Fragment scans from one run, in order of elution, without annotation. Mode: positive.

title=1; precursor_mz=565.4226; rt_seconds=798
109.101(36)
121.105(37)
123.111(61)
173.093(411)
191.107(52)
243.129(52)
258.156(265)
259.160(34)
263.240(46)
264.268(334)
265.250(123)
282.277(296)
283.258(112)
310.308(206)
330.257(188)
331.256(92)
391.387(39)
405.376(133)
423.379(37)
423.908(38)
424.424(43)
529.497(57)
530.485(42)
544.508(155)
545.499(112)
547.520(58)
547.554(58)
548.373(37)
548.490(38)
550.523(80)
551.533(52)
562.396(34)
562.521(63)
563.414(72)
563.486(41)
565.423(999)
END

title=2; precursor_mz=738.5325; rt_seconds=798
101.094(58)
119.083(72)
126.021(635)
127.015(58)
147.119(82)
148.120(95)
151.110(54)
151.155(89)
157.023(65)
173.130(80)
175.147(87)
185.132(74)
201.161(65)
208.067(115)
300.124(82)
319.243(74)
320.236(80)
337.246(308)
338.249(167)
355.251(111)
462.264(314)
463.276(106)
480.277(999)
481.283(180)
482.291(91)
483.258(95)
498.280(279)
499.246(59)
499.286(221)
524.472(61)
596.499(56)
599.474(78)
603.520(56)
696.007(59)
728.420(65)
736.554(56)
END

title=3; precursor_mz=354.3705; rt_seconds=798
116.108(130)
198.015(134)
215.141(111)
224.064(115)
261.189(119)
268.300(59)
294.311(45)
311.308(82)
336.357(63)
352.186(45)
352.355(97)
354.368(999)
END

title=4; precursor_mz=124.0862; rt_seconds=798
123.052(37)
123.097(91)
124.040(112)
124.066(49)
124.086(999)
END

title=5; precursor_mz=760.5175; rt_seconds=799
101.069(93)
109.104(133)
133.982(97)
148.002(999)
149.006(185)
184.072(540)
190.951(121)
216.105(101)
249.167(205)
254.245(141)
264.206(149)
266.259(125)
313.274(129)
337.282(97)
357.208(97)
377.197(121)
394.267(93)
395.257(246)
422.355(105)
484.254(250)
498.273(109)
502.261(842)
503.262(197)
520.268(749)
521.273(185)
590.483(101)
657.498(125)
695.516(121)
702.530(93)
739.295(97)
743.527(141)
756.568(97)
756.702(121)
757.575(161)
758.533(113)
760.522(657)
END

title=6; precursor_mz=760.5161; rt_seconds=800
126.018(104)
148.003(834)
149.005(84)
150.006(109)
184.073(190)
187.006(64)
195.100(67)
195.779(89)
224.166(116)
300.275(69)
324.116(116)
338.296(104)
367.241(86)
376.256(113)
395.264(89)
421.226(62)
424.662(123)
481.278(76)
484.251(143)
485.246(67)
502.260(491)
503.255(99)
504.258(69)
520.266(365)
579.528(79)
608.783(79)
623.512(74)
627.721(86)
631.875(64)
696.577(67)
739.527(64)
739.570(62)
742.485(64)
743.481(101)
758.562(178)
760.511(999)
END

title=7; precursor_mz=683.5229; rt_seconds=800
163.111(71)
166.078(55)
176.144(64)
197.081(67)
217.158(46)
256.262(64)
263.161(138)
279.003(62)
287.200(44)
289.255(73)
299.259(85)
318.083(48)
319.174(64)
329.144(39)
333.237(41)
341.212(46)
379.262(51)
380.193(55)
384.262(39)
387.186(53)
442.248(60)
446.274(41)
482.365(46)
498.654(87)
503.421(41)
582.485(39)
594.487(41)
624.404(55)
654.465(92)
662.615(51)
667.551(53)
680.397(55)
680.482(372)
681.505(326)
681.593(51)
683.521(999)
END

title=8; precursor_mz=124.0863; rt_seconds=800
116.970(35)
124.086(999)
END

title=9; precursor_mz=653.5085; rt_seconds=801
97.103(42)
149.088(42)
160.038(61)
163.145(39)
178.129(33)
179.113(48)
198.072(64)
199.121(44)
205.188(34)
217.182(40)
251.241(33)
256.263(40)
275.181(37)
310.256(36)
313.174(39)
322.188(62)
324.201(61)
347.254(68)
348.239(48)
358.247(37)
369.311(50)
374.274(67)
487.398(45)
509.860(36)
525.496(51)
550.466(37)
551.497(44)
588.436(36)
588.509(47)
599.438(42)
609.487(34)
614.445(34)
637.538(68)
650.485(107)
651.499(410)
653.508(999)
END

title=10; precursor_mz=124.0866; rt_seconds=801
107.061(26)
124.086(999)
END

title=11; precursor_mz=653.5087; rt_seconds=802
79.056(39)
117.069(38)
125.083(32)
145.059(37)
177.094(38)
189.165(32)
211.069(39)
212.060(39)
234.110(25)
240.274(28)
247.162(28)
255.171(27)
259.195(27)
285.274(27)
323.191(31)
324.735(27)
330.248(28)
344.240(64)
346.239(32)
347.252(54)
348.196(27)
348.258(65)
349.232(34)
358.262(39)
374.264(31)
522.862(57)
536.057(31)
546.488(33)
554.485(47)
598.883(26)
619.409(26)
621.423(32)
650.386(31)
650.455(38)
651.495(527)
653.509(999)
END

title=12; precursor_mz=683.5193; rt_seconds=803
76.080(25)
98.103(24)
106.067(22)
121.105(33)
158.022(18)
175.988(25)
187.144(44)
200.996(24)
217.844(17)
276.205(18)
278.176(22)
282.283(17)
292.144(21)
295.265(23)
333.197(33)
363.188(20)
376.254(40)
422.290(17)
438.797(21)
487.296(19)
545.422(17)
550.393(17)
573.514(18)
576.538(20)
599.493(18)
617.552(21)
639.426(24)
661.974(17)
669.518(18)
680.421(17)
680.534(62)
680.734(48)
681.404(18)
681.490(45)
681.547(69)
683.519(999)
END

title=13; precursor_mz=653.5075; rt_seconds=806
109.104(22)
159.076(21)
175.061(22)
179.106(22)
189.001(22)
216.142(22)
249.264(25)
287.162(52)
291.109(25)
302.181(38)
317.199(26)
344.231(40)
346.269(26)
347.245(33)
397.310(25)
440.217(21)
469.342(23)
585.449(36)
587.472(31)
592.530(32)
599.488(26)
631.480(23)
637.510(31)
650.391(22)
651.499(697)
653.511(999)
END

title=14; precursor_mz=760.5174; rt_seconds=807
148.004(999)
164.080(53)
166.015(42)
184.073(166)
185.055(36)
264.274(94)
282.235(39)
291.165(38)
335.087(42)
341.294(55)
377.247(44)
394.269(64)
395.252(60)
421.237(44)
424.312(52)
461.170(46)
476.295(44)
484.260(99)
485.256(47)
502.261(531)
503.271(102)
520.265(316)
521.276(200)
522.269(46)
523.199(39)
525.340(44)
589.500(53)
592.515(75)
624.517(57)
634.528(44)
677.593(39)
757.534(101)
757.594(41)
758.471(55)
758.563(42)
760.522(961)
END

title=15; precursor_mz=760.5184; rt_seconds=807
117.089(56)
128.012(47)
132.103(51)
133.099(107)
148.004(997)
149.006(261)
150.001(115)
164.006(47)
166.124(49)
180.145(75)
264.261(60)
305.868(51)
317.204(56)
330.254(60)
342.225(49)
349.025(60)
394.269(71)
396.260(92)
484.229(55)
485.258(100)
502.260(597)
503.267(94)
504.249(94)
505.271(55)
518.259(64)
520.269(382)
521.279(96)
522.290(60)
565.191(60)
645.935(60)
756.560(64)
757.489(73)
757.554(135)
757.605(49)
758.609(103)
760.513(999)
END

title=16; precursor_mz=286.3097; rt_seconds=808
119.956(108)
134.983(95)
193.875(212)
221.858(91)
228.897(134)
230.886(121)
233.011(121)
233.901(104)
234.900(78)
243.884(125)
251.919(130)
256.883(95)
261.896(346)
262.957(87)
264.200(95)
265.868(65)
277.043(87)
279.901(169)
281.901(78)
284.290(87)
284.329(74)
286.309(999)
END

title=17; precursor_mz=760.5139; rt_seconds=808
80.949(67)
132.102(70)
135.117(44)
148.004(964)
184.072(364)
203.183(48)
206.144(44)
319.233(44)
321.205(50)
321.240(43)
339.293(109)
394.273(57)
395.265(155)
413.270(44)
433.255(61)
455.320(43)
464.285(46)
465.335(43)
484.253(165)
493.196(43)
502.259(548)
503.262(163)
504.259(107)
504.322(63)
520.272(357)
521.270(155)
522.273(117)
695.319(54)
698.322(52)
742.505(98)
756.598(46)
757.584(91)
757.635(55)
758.607(44)
758.660(67)
760.516(999)
END

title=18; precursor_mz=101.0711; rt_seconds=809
100.074(112)
101.072(999)
101.108(33)
END

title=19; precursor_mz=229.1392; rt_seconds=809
118.947(39)
150.068(78)
163.964(74)
183.090(56)
184.870(74)
212.120(124)
229.138(999)
END

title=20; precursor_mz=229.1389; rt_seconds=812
116.918(137)
116.941(56)
119.976(70)
145.950(56)
171.087(76)
189.112(81)
190.904(39)
202.987(81)
213.123(64)
229.142(999)
END

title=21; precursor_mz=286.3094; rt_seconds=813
85.103(103)
116.972(122)
220.865(136)
229.888(75)
233.893(366)
239.884(117)
243.884(56)
244.125(84)
244.162(122)
244.878(145)
245.885(127)
251.908(98)
256.894(89)
261.888(117)
263.882(113)
264.067(70)
279.901(216)
284.335(136)
286.310(999)
END

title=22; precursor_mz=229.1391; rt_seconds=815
141.979(131)
163.963(85)
172.087(151)
175.100(65)
189.110(52)
200.098(108)
229.142(999)
END

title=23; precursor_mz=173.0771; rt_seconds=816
119.957(83)
173.076(999)
END

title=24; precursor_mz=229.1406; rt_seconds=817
119.976(113)
183.960(70)
189.103(48)
190.093(65)
229.138(999)
END

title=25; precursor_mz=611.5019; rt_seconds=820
106.065(34)
111.116(27)
160.117(20)
211.237(20)
263.160(72)
263.232(18)
264.155(19)
281.213(19)
300.266(19)
302.216(41)
313.288(23)
324.293(18)
327.231(21)
327.278(32)
330.242(22)
333.320(19)
345.221(22)
349.346(20)
355.286(30)
370.229(60)
373.337(21)
499.459(21)
501.524(22)
503.416(22)
509.463(21)
511.427(27)
512.419(25)
519.436(20)
575.549(23)
593.546(18)
608.415(108)
608.475(22)
608.518(39)
609.435(118)
609.486(439)
611.502(999)
END

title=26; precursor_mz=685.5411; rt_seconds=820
101.069(57)
102.077(47)
106.065(29)
139.115(39)
155.012(25)
159.102(27)
162.209(43)
211.199(84)
217.189(27)
252.280(31)
263.158(33)
273.231(38)
285.178(39)
285.235(32)
299.264(33)
360.083(29)
374.210(24)
377.266(24)
423.239(26)
444.495(44)
445.364(25)
485.390(29)
523.475(25)
550.441(31)
597.320(24)
614.519(31)
617.380(32)
622.570(26)
651.496(37)
665.513(29)
672.532(30)
682.018(29)
682.532(27)
682.599(29)
683.526(298)
685.537(999)
END

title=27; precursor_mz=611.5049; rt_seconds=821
125.132(29)
145.104(47)
161.128(32)
193.124(31)
216.183(27)
217.083(35)
263.159(51)
287.128(34)
302.222(74)
311.386(30)
330.253(35)
331.266(46)
342.313(34)
357.276(29)
370.170(35)
370.234(141)
381.364(31)
393.916(30)
410.470(31)
437.777(29)
472.389(32)
473.439(31)
511.419(49)
512.412(37)
544.453(31)
545.872(35)
550.504(30)
568.492(57)
569.520(30)
608.348(31)
608.416(371)
608.490(96)
609.349(48)
609.422(151)
609.490(556)
611.502(999)
END

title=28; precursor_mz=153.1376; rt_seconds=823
125.068(64)
153.138(999)
END

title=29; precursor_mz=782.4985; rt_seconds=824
132.103(32)
165.129(17)
184.070(15)
244.091(17)
304.201(18)
331.206(22)
344.903(15)
409.774(14)
486.261(17)
610.433(13)
610.499(25)
611.486(22)
658.479(14)
710.557(28)
711.511(20)
737.499(19)
758.831(13)
779.560(30)
780.022(14)
780.446(14)
780.516(49)
782.502(999)
END

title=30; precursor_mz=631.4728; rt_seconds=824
119.082(126)
121.084(46)
151.147(54)
159.036(58)
160.120(46)
176.077(42)
209.077(46)
213.087(47)
225.030(51)
267.130(176)
285.006(60)
307.255(86)
309.184(44)
324.202(542)
325.204(128)
325.240(68)
345.270(60)
380.233(61)
448.418(42)
464.412(56)
474.323(63)
560.501(483)
561.500(186)
563.428(51)
564.450(49)
586.417(47)
587.443(46)
613.525(47)
616.525(54)
627.509(44)
628.086(51)
628.430(74)
628.495(191)
629.091(49)
629.519(615)
631.466(999)
END

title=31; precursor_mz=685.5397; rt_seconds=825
101.070(90)
106.068(51)
164.005(22)
173.092(22)
194.132(19)
222.112(20)
264.155(18)
282.290(38)
283.283(24)
317.124(18)
317.272(25)
347.215(31)
371.298(30)
375.253(19)
376.258(20)
377.263(55)
446.382(28)
447.369(18)
468.297(19)
520.554(21)
531.379(20)
549.510(30)
560.503(26)
585.438(35)
587.915(24)
589.481(22)
601.530(20)
612.909(21)
614.475(32)
616.490(22)
631.477(34)
647.475(21)
651.450(20)
683.492(92)
683.521(99)
685.540(999)
END

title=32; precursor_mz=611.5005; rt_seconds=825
102.124(22)
142.158(25)
187.149(16)
223.118(19)
229.058(18)
259.236(21)
264.269(17)
277.193(22)
282.275(16)
285.227(16)
299.275(23)
311.289(23)
327.335(17)
330.254(38)
344.284(16)
351.332(22)
356.185(21)
370.238(49)
417.324(23)
471.375(66)
472.392(31)
509.336(30)
512.424(19)
513.016(22)
519.487(23)
565.571(19)
566.571(18)
608.346(34)
608.427(142)
608.510(45)
608.705(22)
608.909(20)
609.395(28)
609.490(304)
609.591(18)
611.505(999)
END

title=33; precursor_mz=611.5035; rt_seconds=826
158.093(14)
164.891(21)
165.164(13)
205.199(13)
223.128(21)
232.220(15)
263.167(56)
264.164(20)
282.283(30)
302.224(21)
317.240(17)
330.247(23)
340.372(13)
356.216(13)
357.213(15)
366.280(15)
374.241(19)
498.566(21)
508.507(17)
546.237(16)
546.522(25)
553.470(13)
555.468(13)
565.571(18)
566.578(19)
589.970(20)
593.507(13)
593.584(14)
595.519(13)
608.419(71)
608.495(14)
608.952(28)
609.353(13)
609.487(205)
609.964(24)
611.502(999)
END

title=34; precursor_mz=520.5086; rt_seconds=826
85.063(50)
95.085(39)
131.086(41)
236.236(37)
240.270(34)
252.266(188)
253.279(44)
264.266(999)
265.270(457)
282.282(103)
283.189(50)
354.995(41)
369.321(50)
405.252(32)
461.894(46)
490.509(34)
501.469(82)
502.482(34)
503.494(123)
517.497(50)
518.396(84)
520.513(818)
END

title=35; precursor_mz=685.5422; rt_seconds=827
101.069(39)
145.050(17)
149.098(19)
224.140(24)
250.140(16)
264.153(19)
273.195(23)
282.278(31)
285.250(35)
311.257(14)
363.187(19)
375.254(51)
377.274(36)
378.286(18)
397.310(15)
402.350(23)
437.281(14)
445.370(20)
538.022(18)
545.414(17)
547.519(18)
549.481(14)
561.497(34)
568.497(14)
573.536(17)
585.470(15)
589.456(15)
627.511(14)
641.431(17)
643.428(17)
681.981(18)
682.548(52)
683.462(53)
683.525(166)
683.728(20)
685.541(999)
END

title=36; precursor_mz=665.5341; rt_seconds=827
96.100(32)
109.100(42)
158.982(34)
192.146(24)
202.146(22)
203.103(27)
205.119(22)
235.166(34)
239.125(38)
297.275(39)
311.057(34)
325.236(29)
326.234(39)
331.286(22)
352.435(35)
389.254(31)
410.235(22)
414.261(26)
523.474(34)
526.464(63)
544.510(35)
560.448(24)
571.522(36)
631.381(25)
631.469(170)
632.501(48)
633.480(26)
645.553(40)
662.424(23)
662.475(27)
662.534(119)
662.651(24)
663.251(30)
663.424(33)
663.554(113)
665.532(999)
END

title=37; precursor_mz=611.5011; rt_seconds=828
97.099(11)
118.089(13)
131.086(13)
185.149(10)
215.174(10)
231.204(13)
235.169(10)
263.164(39)
264.163(9)
287.242(10)
292.294(9)
298.207(9)
300.236(17)
313.276(9)
314.249(9)
348.319(13)
370.113(13)
370.231(15)
389.330(11)
415.347(9)
418.371(9)
471.394(14)
475.477(10)
511.411(19)
520.653(19)
545.493(9)
547.461(9)
568.502(10)
570.058(10)
595.866(11)
596.537(13)
608.417(32)
608.490(11)
609.360(28)
609.484(183)
611.502(999)
END

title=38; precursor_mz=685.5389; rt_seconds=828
97.097(23)
101.072(44)
107.087(21)
157.041(23)
177.162(25)
207.207(19)
208.143(20)
223.149(28)
241.184(31)
277.142(21)
285.242(20)
298.148(21)
307.161(22)
329.247(20)
361.267(19)
371.271(21)
375.246(26)
375.283(22)
377.253(48)
445.690(27)
505.274(29)
517.178(20)
522.654(20)
542.400(19)
545.413(47)
557.429(25)
597.995(21)
612.583(24)
631.472(23)
642.444(21)
651.492(24)
664.637(32)
682.557(37)
683.476(21)
683.519(172)
685.542(999)
END

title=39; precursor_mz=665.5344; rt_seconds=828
80.049(37)
101.071(27)
134.103(32)
145.083(31)
240.145(37)
267.137(27)
309.284(31)
324.141(26)
325.216(31)
326.231(31)
351.236(30)
351.254(32)
370.229(26)
458.310(35)
466.436(31)
490.499(29)
507.451(39)
523.472(75)
525.473(51)
554.392(29)
571.499(94)
572.505(43)
573.785(27)
611.487(26)
630.411(31)
631.461(95)
661.530(38)
661.560(40)
662.453(34)
662.547(141)
663.428(105)
663.474(56)
663.549(132)
665.533(999)
END

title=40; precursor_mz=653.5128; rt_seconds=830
166.097(11)
175.111(7)
189.126(7)
193.122(7)
217.030(7)
220.154(9)
236.143(15)
237.142(11)
247.166(22)
263.176(7)
275.160(8)
289.175(21)
301.066(8)
307.260(13)
343.227(6)
346.244(41)
347.253(15)
348.262(17)
350.222(6)
366.369(6)
446.409(6)
574.934(7)
586.538(11)
593.473(6)
609.430(10)
615.549(10)
616.535(6)
638.608(11)
649.191(6)
650.509(6)
650.571(9)
651.500(66)
651.571(6)
653.512(999)
END

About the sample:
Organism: Mus musculus
Acquired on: maXis
Preparation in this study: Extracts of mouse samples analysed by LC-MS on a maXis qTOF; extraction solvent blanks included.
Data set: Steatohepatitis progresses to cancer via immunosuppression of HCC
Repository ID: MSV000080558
